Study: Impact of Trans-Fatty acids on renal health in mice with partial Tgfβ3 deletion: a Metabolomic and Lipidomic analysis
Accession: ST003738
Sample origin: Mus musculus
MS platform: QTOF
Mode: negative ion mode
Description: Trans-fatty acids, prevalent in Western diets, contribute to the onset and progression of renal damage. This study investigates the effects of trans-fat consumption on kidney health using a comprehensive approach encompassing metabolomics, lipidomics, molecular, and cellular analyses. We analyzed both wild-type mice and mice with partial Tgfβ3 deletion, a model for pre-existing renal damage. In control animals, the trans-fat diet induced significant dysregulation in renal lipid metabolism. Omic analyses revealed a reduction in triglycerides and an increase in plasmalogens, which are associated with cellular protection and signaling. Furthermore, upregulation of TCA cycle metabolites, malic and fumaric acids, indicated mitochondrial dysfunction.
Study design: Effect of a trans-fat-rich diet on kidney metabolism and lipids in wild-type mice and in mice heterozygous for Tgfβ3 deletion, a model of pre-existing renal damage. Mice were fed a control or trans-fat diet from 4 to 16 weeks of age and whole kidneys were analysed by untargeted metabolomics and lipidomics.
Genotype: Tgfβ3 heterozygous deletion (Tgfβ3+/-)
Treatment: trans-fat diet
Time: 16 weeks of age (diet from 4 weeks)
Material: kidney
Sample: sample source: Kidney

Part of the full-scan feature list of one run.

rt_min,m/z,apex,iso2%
31.48,180.974,7.6e3,-
31.61,136.984,3.9e3,-
31.66,938.933,3.3e3,-
32.16,235.927,9.7e3,-
32.23,452.922,5.5e3,-
32.28,384.935,7.0e3,-
32.28,588.897,6.5e3,-
32.30,119.036,8.0e3,-
32.31,316.948,1.1e4,-
32.33,967.002,1.8e4,-
32.33,520.909,6.0e3,-
32.33,656.884,4.5e3,-
32.33,805.984,4.1e3,-
32.33,724.871,3.6e3,-
32.35,248.961,1.2e4,-
32.38,966.001,9.8e4,-
32.41,156.895,3.5e3,-
32.60,102.975,3.9e3,-
32.61,326.903,4.9e3,-
32.61,968.004,3.5e3,-
32.63,394.891,5.6e3,-
32.63,226.966,4.3e3,-
32.68,121.029,2.4e4,-
32.68,93.035,8.7e3,-
32.68,92.027,8.5e3,-
32.68,151.040,5.4e3,-
32.68,162.893,4.7e3,-
32.68,160.893,3.9e3,-
32.70,289.087,2.4e4,-
32.70,197.061,8.5e3,-
32.71,213.056,2.5e4,29
32.71,288.936,1.5e4,18
32.71,320.886,9.9e3,-
32.71,409.108,8.6e3,-
32.71,160.977,3.8e3,-
32.71,319.889,3.3e3,-
32.73,174.956,8.1e4,-
32.73,130.966,4.9e4,-
32.73,304.914,2.6e4,6
32.73,317.082,6.3e3,-
32.73,310.931,5.4e3,-
32.73,134.865,4.4e3,-
32.73,440.888,3.8e3,-
32.73,132.868,3.7e3,-
32.73,136.984,3.4e3,-
32.75,347.092,1.2e4,-
32.75,242.943,9.7e3,-
32.76,290.091,4.7e3,-
32.76,485.140,4.7e3,-
32.78,125.873,3.4e3,-
32.80,96.961,6.4e3,-
32.81,99.926,7.0e3,-
32.83,223.028,4.6e3,-
32.90,384.935,6.4e3,-
32.90,442.973,5.5e3,-
32.91,316.948,9.9e3,-
32.91,452.922,5.4e3,-
32.91,492.970,4.4e3,-
32.93,112.986,3.1e4,-
32.93,248.961,1.2e4,-
32.93,520.910,5.8e3,-
32.95,542.967,4.9e3,-
32.95,656.884,4.5e3,-
32.96,592.964,3.4e3,-
33.01,588.897,5.9e3,-
33.13,1034.991,6.0e4,-
33.18,102.934,8.1e3,-
33.28,1033.990,3.4e5,-
33.28,204.941,3.3e3,-
33.41,190.929,2.0e4,-
33.41,189.932,4.0e3,-
33.43,146.938,2.5e4,-
33.43,58.959,7.8e3,-
33.45,102.949,2.4e4,-
33.45,158.979,2.1e4,-
33.45,101.950,6.7e3,-
33.46,320.887,1.7e4,-
33.46,114.989,1.6e4,17
33.46,319.890,5.1e3,-
33.46,322.887,3.3e3,68
33.48,174.956,1.1e5,-
33.48,130.966,6.1e4,-
33.48,304.914,4.3e4,-
33.48,288.936,2.1e4,19
33.48,134.866,7.2e3,-
33.48,132.868,6.6e3,-
33.48,434.871,5.8e3,-
33.48,132.960,4.0e3,-
33.48,305.921,3.9e3,-
33.48,175.963,3.8e3,-
33.48,372.901,3.7e3,-
33.48,418.894,3.6e3,-
33.50,955.970,5.4e3,35
33.50,120.938,3.9e3,-
33.51,794.950,4.7e4,-
33.51,844.946,4.6e4,-
33.51,894.943,3.9e4,-
33.51,944.939,2.5e4,-
33.51,191.947,1.0e4,-
33.51,745.956,7.4e3,-
33.51,695.959,7.0e3,-
33.51,92.920,7.0e3,-
33.51,164.928,6.5e3,-
33.51,136.910,5.7e3,-
33.51,321.903,5.0e3,-
33.51,180.901,4.3e3,-
33.51,750.959,3.9e3,-
33.51,135.903,3.8e3,-
33.51,310.860,3.7e3,-
33.51,800.956,3.6e3,-
33.51,170.871,3.3e3,-
33.53,730.954,3.1e4,-
33.53,780.951,2.5e4,-
33.53,830.948,1.9e4,-
33.53,126.881,1.2e4,-
33.53,880.944,1.1e4,-
33.53,128.878,8.3e3,-
33.53,930.940,6.2e3,-
33.53,233.861,4.9e3,70
33.53,307.856,4.1e3,-
33.53,850.952,3.7e3,-
33.55,938.933,4.3e3,-
33.56,328.983,6.5e3,-
33.56,228.991,6.3e3,-
33.56,378.981,4.5e3,-
33.56,890.952,4.1e3,-
33.56,840.954,4.0e3,-
33.56,772.949,3.6e3,-
33.56,244.985,3.6e3,-
33.56,740.962,3.5e3,-
33.56,672.956,3.5e3,-
33.56,572.961,3.4e3,-
33.56,428.977,3.3e3,-
33.56,722.952,3.3e3,-
33.58,330.980,1.7e5,-
33.58,280.984,1.5e5,-
33.58,230.986,1.2e5,-
33.58,130.993,7.4e4,-
33.58,180.989,5.9e4,-
33.58,110.977,9.5e3,-
33.58,98.956,8.5e3,-
33.58,278.987,6.6e3,-
33.58,144.871,5.8e3,-
33.58,172.991,5.3e3,-
33.58,238.858,4.6e3,-
33.58,790.958,3.9e3,-
33.58,940.947,3.6e3,-
33.58,394.976,3.5e3,-
33.58,405.828,3.3e3,-
33.60,380.977,1.7e5,-
33.60,430.974,1.6e5,-
33.60,480.971,1.4e5,1
33.60,530.968,1.1e5,-
33.60,125.873,1.0e5,-
33.60,160.842,9.9e4,91
33.60,580.964,8.0e4,1
33.60,127.870,6.7e4,-
33.60,197.808,4.7e4,-
33.60,644.960,4.5e4,-
33.60,195.811,4.0e4,-
33.60,594.963,3.5e4,-
33.60,164.836,2.9e4,-
33.60,544.966,2.5e4,-
33.60,199.805,2.3e4,-
33.60,265.148,2.1e4,6
33.60,311.169,1.9e4,6
33.60,156.996,1.5e4,-
33.60,289.906,1.4e4,73
33.60,494.970,1.4e4,-
33.60,129.868,1.1e4,-
33.60,168.989,9.4e3,-
33.60,363.925,8.9e3,81
33.60,215.887,8.5e3,-
33.60,141.868,8.2e3,-
33.60,179.840,7.8e3,-
33.60,444.973,7.3e3,-
33.60,181.837,7.2e3,-
33.60,297.153,6.5e3,-
33.60,200.864,6.1e3,-
33.60,273.827,6.1e3,-
33.60,275.824,6.0e3,-
33.60,123.878,5.8e3,-
33.60,143.865,5.5e3,-
33.60,600.970,5.1e3,-
33.60,202.860,5.0e3,-
33.60,650.966,4.9e3,-
33.60,158.847,4.8e3,-
33.60,217.884,4.6e3,-
33.60,216.895,4.4e3,-
33.60,201.802,4.2e3,-
33.60,353.202,4.0e3,-
33.60,207.836,3.4e3,-
33.60,166.834,3.3e3,-
33.60,205.841,3.3e3,-
33.60,146.869,3.2e3,-
33.61,630.961,6.3e4,-
33.61,694.957,5.3e4,-
33.61,309.174,8.7e3,-
33.61,181.926,7.0e3,-
33.61,888.936,6.2e3,-
